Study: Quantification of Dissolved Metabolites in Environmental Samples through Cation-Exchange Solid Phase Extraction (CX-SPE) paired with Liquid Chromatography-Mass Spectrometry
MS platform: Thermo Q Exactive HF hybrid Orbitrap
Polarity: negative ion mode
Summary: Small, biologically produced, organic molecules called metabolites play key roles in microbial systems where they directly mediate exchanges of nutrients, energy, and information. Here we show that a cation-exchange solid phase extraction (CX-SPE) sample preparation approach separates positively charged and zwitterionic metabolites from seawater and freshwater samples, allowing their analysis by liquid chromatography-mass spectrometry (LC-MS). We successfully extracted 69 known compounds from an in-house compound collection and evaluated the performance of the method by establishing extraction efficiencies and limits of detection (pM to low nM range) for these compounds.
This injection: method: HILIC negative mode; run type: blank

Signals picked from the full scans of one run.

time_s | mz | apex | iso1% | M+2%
665 | 382.991 | 5.0e5 | 17 | 8
665 | 191.989 | 9.2e5 | 19 | -
667 | 190.991 | 1.1e7 | 16 | -
668 | 96.976 | 8.7e5 | - | -
668 | 200.986 | 5.7e5 | 7 | -
669 | 61.987 | 2.4e6 | - | -
670 | 61.001 | 4.8e5 | - | -
675 | 229.018 | 7.3e5 | 12 | 6
675 | 114.004 | 5.5e5 | - | -
677 | 121.029 | 4.5e5 | - | -
678 | 232.925 | 7.4e5 | - | -
679 | 154.947 | 2.1e6 | - | -
696 | 351.042 | 1.6e6 | 13 | 2
696 | 80.964 | 5.7e5 | - | -
698 | 145.985 | 4.7e5 | - | -
700 | 196.002 | 8.1e5 | 20 | -
701 | 165.019 | 5.9e6 | 8 | 1
701 | 121.029 | 2.2e6 | 6 | -
716 | 61.987 | 2.4e6 | - | -
720 | 121.051 | 5.3e5 | 5 | -
720 | 131.036 | 5.3e5 | - | -
720 | 136.051 | 4.5e5 | - | -
723 | 172.958 | 5.2e6 | - | -
723 | 154.947 | 2.1e6 | - | -
723 | 173.957 | 5.5e5 | - | -
736 | 199.018 | 4.2e5 | 10 | -
737 | 61.987 | 2.1e6 | - | -
742 | 61.987 | 1.8e6 | - | -
743 | 229.018 | 4.1e6 | 10 | 4
743 | 114.004 | 8.7e5 | - | -
745 | 80.964 | 6.2e5 | - | -
753 | 61.987 | 2.0e6 | - | -
761 | 353.150 | 3.9e6 | 1 | 2
761 | 96.976 | 6.1e5 | - | -
761 | 352.147 | 4.8e5 | - | -
765 | 61.987 | 1.8e6 | - | -
771 | 147.029 | 5.9e5 | - | -
772 | 121.044 | 8.0e6 | 5 | 1
772 | 117.018 | 7.1e5 | 6 | -
772 | 77.054 | 5.5e5 | - | -
774 | 171.016 | 7.2e5 | 5 | -
780 | 80.964 | 4.5e5 | - | -
793 | 228.932 | 5.9e5 | - | -
808 | 61.987 | 3.4e6 | - | -
808 | 80.964 | 7.1e5 | - | -
808 | 100.985 | 6.1e5 | - | -
808 | 116.928 | 4.8e5 | - | -
808 | 61.001 | 4.3e5 | - | -
808 | 66.009 | 4.3e5 | - | -
811 | 165.019 | 1.3e6 | 9 | -
815 | 162.960 | 5.2e5 | - | -
816 | 133.013 | 3.3e6 | - | -
817 | 200.986 | 7.1e5 | 8 | 7
818 | 92.024 | 6.4e5 | - | -
818 | 96.976 | 4.9e5 | - | -
818 | 122.035 | 4.4e5 | - | -
827 | 96.976 | 4.6e5 | - | -
827 | 152.986 | 4.5e5 | - | -
842 | 122.035 | 4.2e5 | - | -
843 | 61.987 | 1.4e6 | - | -
844 | 99.988 | 5.5e5 | - | -
845 | 200.986 | 1.3e6 | 7 | -
868 | 61.987 | 1.8e6 | - | -
868 | 65.013 | 1.0e6 | - | -
868 | 79.956 | 9.6e5 | - | -
868 | 66.009 | 4.2e5 | - | -
869 | 149.009 | 4.4e5 | - | -
870 | 100.490 | 1.5e6 | - | -
870 | 61.001 | 6.9e5 | - | -
870 | 168.981 | 4.6e5 | - | -
871 | 200.986 | 8.5e7 | 7 | 4
871 | 99.988 | 1.9e7 | 1 | -
871 | 155.988 | 9.0e6 | 6 | 4
871 | 424.963 | 1.4e6 | 19 | 12
871 | 79.956 | 9.5e5 | - | -
871 | 100.986 | 8.7e5 | - | -
871 | 374.952 | 7.4e5 | 17 | 11
871 | 461.034 | 5.3e5 | 18 | 6
871 | 96.976 | 4.6e5 | - | -
872 | 171.983 | 9.7e5 | 7 | 5
872 | 68.013 | 6.0e5 | - | -
872 | 95.013 | 5.3e5 | 8 | -
873 | 222.968 | 1.3e6 | 9 | -
873 | 93.034 | 5.4e5 | - | -
877 | 312.964 | 5.8e5 | 12 | -
887 | 204.497 | 5.3e5 | - | -
889 | 88.987 | 6.6e6 | 2 | 1
893 | 107.986 | 5.0e5 | - | -
893 | 186.988 | 4.7e5 | - | -
896 | 138.970 | 1.7e7 | 2 | 4
896 | 181.328 | 9.8e5 | - | -
898 | 79.956 | 1.8e6 | - | -
899 | 118.941 | 4.3e6 | - | -
899 | 236.938 | 5.8e5 | - | -
900 | 96.959 | 1.8e8 | 0 | 4
900 | 194.927 | 2.7e7 | 0 | 9
900 | 61.995 | 6.5e6 | - | -
900 | 216.909 | 2.2e6 | - | -
900 | 97.958 | 1.3e6 | - | -
900 | 61.001 | 7.7e5 | - | -
902 | 91.029 | 1.1e6 | 7 | -
902 | 122.035 | 4.4e5 | - | -
903 | 61.987 | 1.6e6 | - | -
903 | 96.976 | 6.1e5 | - | -
904 | 174.937 | 1.2e6 | - | -
906 | 252.915 | 7.1e5 | - | -
908 | 184.991 | 4.3e5 | 7 | -
909 | 230.997 | 7.7e5 | 8 | -
913 | 95.979 | 6.8e5 | - | -
914 | 216.981 | 2.1e6 | 7 | 4
914 | 96.976 | 4.5e5 | - | -
922 | 82.029 | 4.1e5 | - | -
926 | 154.947 | 4.4e5 | - | -
927 | 172.958 | 1.0e6 | - | -
932 | 200.986 | 6.9e5 | - | -
933 | 96.976 | 4.2e5 | - | -
936 | 81.045 | 5.1e5 | - | -
936 | 122.035 | 5.0e5 | - | -
941 | 61.987 | 1.3e6 | - | -
944 | 200.986 | 5.8e5 | - | -
951 | 195.992 | 6.9e5 | 4 | 5
955 | 200.986 | 5.5e5 | - | -
977 | 117.018 | 4.9e5 | - | -
987 | 116.928 | 1.5e6 | - | -
988 | 61.987 | 1.3e6 | - | -
988 | 194.906 | 7.5e5 | - | -
990 | 80.964 | 6.3e5 | - | -
992 | 134.035 | 4.9e5 | - | -
992 | 122.035 | 4.7e5 | - | -
993 | 105.045 | 5.5e5 | - | -
998 | 191.020 | 4.8e5 | - | -
999 | 61.987 | 1.3e6 | - | -
999 | 100.985 | 5.8e5 | - | -
1002 | 80.964 | 5.3e5 | - | -
1019 | 61.987 | 1.2e6 | - | -
1020 | 122.035 | 5.1e5 | - | -
1033 | 61.987 | 1.3e6 | - | -
1033 | 80.964 | 6.9e5 | - | -
1035 | 122.035 | 5.4e5 | - | -
1036 | 105.045 | 4.7e5 | - | -
1037 | 61.987 | 1.4e6 | - | -
1037 | 118.040 | 5.0e5 | - | -
1037 | 134.035 | 4.9e5 | - | -
1044 | 65.013 | 1.2e6 | - | -
1044 | 92.024 | 8.5e5 | - | -
1044 | 121.051 | 6.6e5 | - | -
1044 | 122.035 | 6.4e5 | - | -
1044 | 105.045 | 6.3e5 | - | -
1044 | 82.029 | 6.2e5 | - | -
1044 | 66.009 | 6.1e5 | - | -
1044 | 82.040 | 5.8e5 | - | -
1044 | 130.040 | 5.8e5 | - | -
1044 | 81.045 | 5.7e5 | - | -
1044 | 108.019 | 5.0e5 | - | -
1044 | 123.056 | 4.6e5 | - | -
1045 | 135.944 | 1.0e6 | - | -
1048 | 219.005 | 7.2e5 | 22 | -
1049 | 66.009 | 6.3e5 | - | -
1052 | 122.035 | 5.9e5 | - | -
1067 | 61.987 | 1.2e6 | - | -
1078 | 122.035 | 5.5e5 | - | -
1078 | 190.002 | 5.2e5 | 17 | -
1086 | 61.987 | 1.2e6 | - | -
1089 | 122.035 | 4.3e5 | - | -
1096 | 61.987 | 1.3e6 | - | -
1097 | 122.035 | 4.7e5 | - | -
1101 | 61.987 | 1.2e6 | - | -
1115 | 61.987 | 1.2e6 | - | -
1125 | 122.035 | 6.8e5 | - | -
1127 | 61.987 | 1.2e6 | - | -
1140 | 61.987 | 1.2e6 | - | -
1141 | 122.035 | 6.8e5 | - | -
1145 | 130.040 | 5.6e5 | - | -
1148 | 61.987 | 1.2e6 | - | -
1159 | 122.035 | 6.3e5 | - | -
1160 | 61.987 | 1.2e6 | - | -
1171 | 122.035 | 5.4e5 | - | -
1174 | 61.987 | 1.0e6 | - | -
1177 | 118.040 | 5.3e5 | - | -
1185 | 61.987 | 1.2e6 | - | -
1187 | 80.964 | 6.5e5 | - | -
1187 | 105.045 | 5.7e5 | - | -
1188 | 122.035 | 6.8e5 | - | -
1189 | 61.001 | 4.3e5 | - | -
1191 | 204.989 | 4.4e6 | 18 | -
1191 | 182.490 | 4.8e5 | 10 | -
1194 | 61.987 | 1.4e6 | - | -
1203 | 91.029 | 1.3e6 | - | -
1203 | 92.024 | 8.8e5 | - | -
1206 | 95.979 | 5.3e5 | - | -
1207 | 228.932 | 5.7e5 | - | -
1208 | 66.009 | 6.3e5 | - | -
1208 | 81.045 | 5.8e5 | - | -
1208 | 107.024 | 5.3e5 | - | -
1208 | 98.024 | 5.1e5 | - | -
1217 | 81.045 | 5.0e5 | - | -
1218 | 122.035 | 8.1e5 | - | -
1225 | 106.040 | 8.1e6 | 5 | 2
1225 | 107.035 | 3.2e6 | 4 | -
1225 | 132.056 | 1.7e6 | 7 | -
